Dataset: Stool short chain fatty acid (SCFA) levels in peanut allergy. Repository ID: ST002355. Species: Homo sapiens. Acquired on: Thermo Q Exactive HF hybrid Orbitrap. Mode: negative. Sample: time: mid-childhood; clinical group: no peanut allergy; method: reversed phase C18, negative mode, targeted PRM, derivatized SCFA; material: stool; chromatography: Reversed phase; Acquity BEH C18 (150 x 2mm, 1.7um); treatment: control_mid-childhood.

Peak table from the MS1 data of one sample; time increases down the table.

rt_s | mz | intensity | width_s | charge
602 | 324.9733 | 9.2e3 | 2 | -
602 | 415.0579 | 7.8e3 | 2 | -
602 | 235.0035 | 6.8e3 | 2 | -
602 | 229.8743 | 9.8e3 | 22 | -
602 | 312.9899 | 8.3e3 | 6 | -
602 | 274.0206 | 8.0e3 | 2 | -
603 | 388.9862 | 9.4e3 | 10 | -
603 | 329.0074 | 9.0e3 | 3 | -
603 | 278.9871 | 1.2e4 | 6 | -
603 | 251.0315 | 1.1e4 | 58 | -
603 | 317.0031 | 8.3e3 | 2 | -
603 | 402.9851 | 6.2e3 | 2 | -
603 | 217.9280 | 3.1e4 | 3 | -
603 | 236.9956 | 6.6e3 | 2 | -
604 | 379.0044 | 1.0e4 | 34 | -
604 | 245.0049 | 9.7e3 | 8 | -
604 | 159.9811 | 7.7e3 | 6 | -
604 | 215.9300 | 3.2e4 | 3 | -
604 | 443.0964 | 1.7e4 | 3 | -
604 | 375.2394 | 1.1e4 | 3 | -
604 | 406.0206 | 9.3e3 | 22 | -
604 | 256.1020 | 9.2e3 | 3 | -
604 | 351.1243 | 3.3e4 | 3 | -
604 | 265.9954 | 3.1e4 | 10 | -
604 | 338.8261 | 2.3e4 | 4 | -
604 | 330.0849 | 1.8e4 | 3 | -
604 | 193.9318 | 1.2e4 | 51 | -
604 | 265.8902 | 9.4e3 | 18 | -
604 | 341.0954 | 9.4e3 | 1 | -
604 | 396.9945 | 9.1e3 | 2 | -
604 | 281.0421 | 7.5e3 | 4 | -
604 | 342.8216 | 2.0e4 | 3 | -
604 | 187.8883 | 8.3e3 | 5 | -
604 | 267.9090 | 7.9e3 | 7 | -
604 | 216.9371 | 7.6e3 | 2 | -
605 | 165.0429 | 2.2e4 | 4 | -
605 | 174.9981 | 1.1e4 | 3 | -
605 | 277.1846 | 9.5e3 | 13 | -
605 | 423.2872 | 9.4e3 | 2 | -
605 | 176.9515 | 7.5e3 | 2 | -
